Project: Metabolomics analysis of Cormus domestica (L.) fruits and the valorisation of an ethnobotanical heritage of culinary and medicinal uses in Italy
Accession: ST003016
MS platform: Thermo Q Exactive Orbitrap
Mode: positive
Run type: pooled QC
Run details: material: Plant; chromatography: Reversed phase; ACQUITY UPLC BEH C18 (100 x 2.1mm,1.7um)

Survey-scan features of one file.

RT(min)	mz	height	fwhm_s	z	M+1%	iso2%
10.16	589.3408	1.1e6	3	1	36	-
10.16	365.1931	1.1e6	2	-	-	-
10.17	335.2917	1.3e6	3	1	24	-
10.17	162.9914	1.2e6	2	-	-	-
10.18	427.2451	1.8e6	2	1	29	-
10.18	371.1622	1.4e6	10	1	17	-
10.19	323.2554	5.4e6	3	1	19	-
10.19	312.3621	4.5e6	3	1	23	-
10.19	477.3335	4.1e6	2	1	36	6
10.19	283.2629	2.5e6	3	1	18	-
10.19	358.3675	1.7e6	2	1	20	-
10.20	312.1842	3.3e6	2	1	17	-
10.20	477.4385	2.2e6	2	1	32	-
10.21	162.9914	1.2e6	10	-	-	-
10.22	307.2604	1.9e6	4	1	22	-
10.22	149.0230	1.5e6	8	-	-	-
10.22	395.3128	1.3e6	2	-	-	-
10.22	293.2466	1.0e6	5	-	-	-
10.22	473.3619	7.9e6	2	1	33	6
10.22	75.0439	6.8e6	22	-	-	-
10.22	352.2453	1.3e6	2	-	-	-
10.22	141.9583	1.3e6	15	-	-	-
10.22	589.3406	1.1e6	3	1	35	-
10.23	407.3127	3.6e6	5	1	26	-
10.23	316.2034	2.9e6	5	1	27	-
10.23	362.1998	2.0e6	4	1	19	-
10.23	314.3414	1.4e6	3	1	23	-
10.23	323.3053	1.4e6	4	-	-	-
10.24	261.2210	2.5e6	4	1	18	-
10.24	262.2139	1.6e6	2	-	-	-
10.24	520.3392	1.9e6	2	1	31	-
10.24	337.2344	1.8e6	3	1	17	-
10.24	542.3209	1.7e6	2	1	30	-
10.24	240.2318	1.6e6	2	-	-	-
10.24	104.1068	1.5e6	3	-	-	-
10.25	659.4749	5.8e6	2	1	43	9
10.25	384.1929	3.7e6	2	1	26	-
10.25	637.4931	1.8e6	2	1	41	-
10.25	701.3711	1.2e6	2	1	37	-
10.25	341.3046	1.2e6	3	-	-	-
10.25	355.3201	1.2e6	3	-	-	-
10.25	363.2864	6.7e6	3	1	24	-
10.26	478.2922	3.7e6	2	1	29	-
10.26	297.2398	3.5e6	5	1	17	-
10.26	500.2741	1.9e6	2	1	29	-
10.26	258.6232	1.1e6	2	-	-	-
10.26	293.2084	1.6e6	3	-	-	-
10.27	437.3407	2.6e6	5	1	33	-
10.27	369.3834	2.2e6	3	1	22	-
10.27	754.5736	1.1e6	2	1	56	-
10.27	455.3513	5.4e6	2	1	34	-
10.27	247.1689	2.3e6	2	1	15	-
10.27	207.1740	2.1e6	2	-	-	-
10.27	343.2839	1.1e6	2	-	-	-
10.27	493.3078	1.1e6	3	1	36	-
10.28	341.2658	7.6e6	4	1	18	-
10.28	403.3177	5.6e6	2	1	27	-
10.28	381.3357	1.2e6	2	-	-	-
10.28	380.3365	1.7e6	4	-	-	-
10.29	430.3885	2.8e6	3	1	30	-
10.29	257.1895	1.3e6	3	1	23	-
10.30	468.3889	2.6e6	5	-	-	-
10.30	424.3627	2.1e6	4	-	-	-
10.30	467.3489	1.3e6	4	1	33	-
10.30	375.2502	1.2e6	2	-	-	-
10.31	512.4151	2.5e6	4	1	31	-
10.31	175.9762	2.1e6	176	-	-	-
10.31	473.3443	8.1e6	5	1	28	-
10.31	517.3703	5.5e6	4	1	28	-
10.31	561.3962	3.6e6	5	-	-	-
10.31	605.4224	2.5e6	5	1	31	-
10.31	483.3802	1.8e6	2	1	30	-
10.31	556.4412	1.8e6	5	1	26	-
10.31	649.4487	1.4e6	5	-	-	-
10.32	362.1663	4.1e6	2	1	16	46
10.32	322.2223	1.8e6	2	-	-	-
10.32	219.2103	1.6e6	2	-	-	-
10.32	366.1617	1.4e6	2	-	-	-
10.32	354.1720	1.4e6	2	-	-	-
10.32	285.2900	1.3e6	2	-	-	-
10.32	406.1871	1.2e6	2	-	-	-
10.32	354.2484	1.2e6	2	-	-	-
10.32	600.4673	1.1e6	5	1	39	-
10.32	507.4879	9.0e6	2	1	32	-
10.32	237.2210	5.5e6	2	1	18	-
10.32	292.2033	5.0e6	3	-	-	-
10.32	344.2168	4.8e6	2	1	17	-
10.32	299.3052	4.6e6	2	1	20	-
10.33	562.3995	1.1e6	5	-	-	-
10.34	279.6467	8.4e6	2	2	26	-
10.34	610.3087	2.2e6	2	1	28	-
10.34	271.6578	1.8e6	2	2	32	-
10.34	291.6299	1.5e6	2	2	31	-
10.35	500.2741	5.0e6	2	1	26	-
10.35	258.6232	2.8e6	2	2	24	-
10.35	329.2445	1.3e6	2	-	-	-
10.35	313.1770	3.0e6	2	1	21	-
10.35	302.2450	2.0e6	2	-	-	-
10.35	277.2135	1.7e6	2	1	17	-
10.36	179.0701	1.4e6	3	-	-	-
10.36	325.2346	2.6e6	2	1	19	-
10.37	375.2501	2.2e6	2	1	20	-
10.37	162.9913	1.1e6	2	-	-	-
10.37	427.2451	1.0e6	2	-	-	-
10.37	253.2134	3.8e6	2	1	12	-
10.38	367.2814	8.6e6	4	1	19	-
10.38	421.3400	1.4e6	2	1	26	-
10.38	399.3576	1.3e6	2	-	-	-
10.38	420.3313	1.1e6	2	-	-	-
10.38	279.2316	1.1e6	3	-	-	-
10.39	493.3282	4.3e6	2	1	34	-
10.39	374.3024	1.9e6	2	1	26	-
10.39	539.3184	1.1e6	2	1	38	-
10.40	75.0439	7.7e6	9	-	-	-
10.40	377.3022	1.3e6	2	-	-	-
10.40	141.9583	1.3e6	10	-	-	-
10.40	439.3026	1.1e6	2	1	28	-
10.41	467.2979	2.9e6	2	1	30	-
10.41	275.2578	2.5e6	2	1	17	-
10.41	439.2661	2.1e6	2	1	21	-
10.41	629.4017	1.7e6	3	1	39	-
10.41	295.2629	1.4e6	7	1	21	-
10.42	380.3365	1.5e6	2	-	-	-
10.42	363.3100	1.0e6	2	-	-	-
10.42	319.2840	1.0e6	3	-	-	-
10.42	429.3182	9.5e6	2	1	25	-
10.42	473.3443	7.0e6	2	1	23	-
10.42	517.3703	4.5e6	2	1	30	-
10.42	561.3962	3.2e6	2	1	29	-
10.42	605.4225	1.8e6	2	1	39	-
10.42	424.3627	1.6e6	2	-	-	-
10.42	649.4487	1.3e6	3	1	43	-
10.42	677.3712	1.2e6	2	1	34	-
10.43	465.2817	5.5e6	4	1	25	-
10.43	468.3890	1.8e6	2	1	24	-
10.43	512.4152	1.8e6	2	1	29	-
10.43	556.4413	1.5e6	2	1	33	-
10.43	162.9914	1.2e6	9	-	-	-
10.44	553.2553	1.1e6	2	-	-	-
10.44	357.2032	3.9e6	3	1	24	-
10.44	346.2712	2.2e6	2	1	23	-
10.44	361.2344	2.1e6	3	1	18	-
10.45	305.2447	1.2e6	9	-	-	-
10.45	267.2291	1.1e6	3	-	-	-
10.46	315.2524	3.0e6	3	1	18	-
10.46	149.0230	1.5e6	21	-	-	-
10.46	311.3055	4.1e6	3	1	19	-
10.46	109.1010	1.3e6	3	-	-	-
10.46	431.3489	1.1e6	4	1	30	-
10.47	245.2260	5.8e6	2	1	19	-
10.47	184.1693	1.7e6	2	-	-	-
10.47	156.1381	1.6e6	2	-	-	-
10.47	382.1885	1.4e6	2	-	-	-
10.47	299.2369	1.3e6	2	2	60	-
10.47	170.1536	1.3e6	3	-	-	-
10.47	224.2006	1.3e6	2	-	-	-
10.47	128.1068	1.1e6	2	-	-	-
10.47	643.4717	1.1e6	2	-	-	-
10.47	70.0646	1.1e6	2	-	-	-
10.47	312.2884	1.0e6	2	-	-	-
10.47	388.1820	5.7e6	2	1	18	50
10.47	348.2380	4.1e6	2	1	22	13
10.47	339.3369	2.4e6	2	1	19	-
10.47	432.2030	2.3e6	2	1	15	-
10.47	75.5601	1.9e6	2	-	-	-
10.47	392.1771	1.9e6	2	-	-	-
10.47	438.2197	1.7e6	2	-	-	-
10.47	198.1850	1.7e6	2	-	-	-
10.47	380.1873	1.6e6	2	-	-	-
10.47	210.1849	1.6e6	2	-	-	-
10.47	142.1224	1.4e6	2	-	-	-
10.47	114.0912	1.3e6	3	-	-	-
10.47	196.1693	1.1e6	2	-	-	-
10.47	379.1903	1.1e6	2	-	-	-
10.47	667.4384	1.0e6	2	-	-	-
10.48	270.2791	1.3e6	2	-	-	-
10.49	350.3259	1.7e6	4	-	-	-
10.49	151.0962	1.5e6	4	-	-	-
10.50	351.2499	2.0e6	3	1	19	-
10.50	377.3254	2.0e6	3	1	23	-
10.50	707.4905	1.3e6	5	-	-	-
10.50	575.4119	5.0e6	5	1	35	-
10.50	438.3784	4.5e6	4	1	25	-
10.50	394.3522	4.3e6	4	1	22	-
10.50	482.4045	4.1e6	6	1	26	-
10.50	526.4306	4.0e6	6	1	34	-
10.50	619.4382	3.3e6	5	1	34	-
10.50	570.4568	2.8e6	6	1	29	-
10.50	277.2135	2.6e6	2	-	-	-
10.50	663.4643	2.1e6	5	1	42	-
10.50	614.4830	1.9e6	5	1	33	-
10.50	658.5091	1.2e6	5	-	-	-
10.50	421.3516	1.0e6	5	-	-	-
10.50	195.1224	1.0e6	6	-	-	-
10.51	531.3859	7.4e6	5	1	33	6
10.51	387.2528	1.0e6	6	-	-	-
10.51	267.6467	6.4e6	2	2	28	-
10.51	433.3647	3.0e6	3	1	31	-
10.51	586.3086	2.1e6	2	1	30	-
10.51	326.2453	1.2e6	8	-	-	-
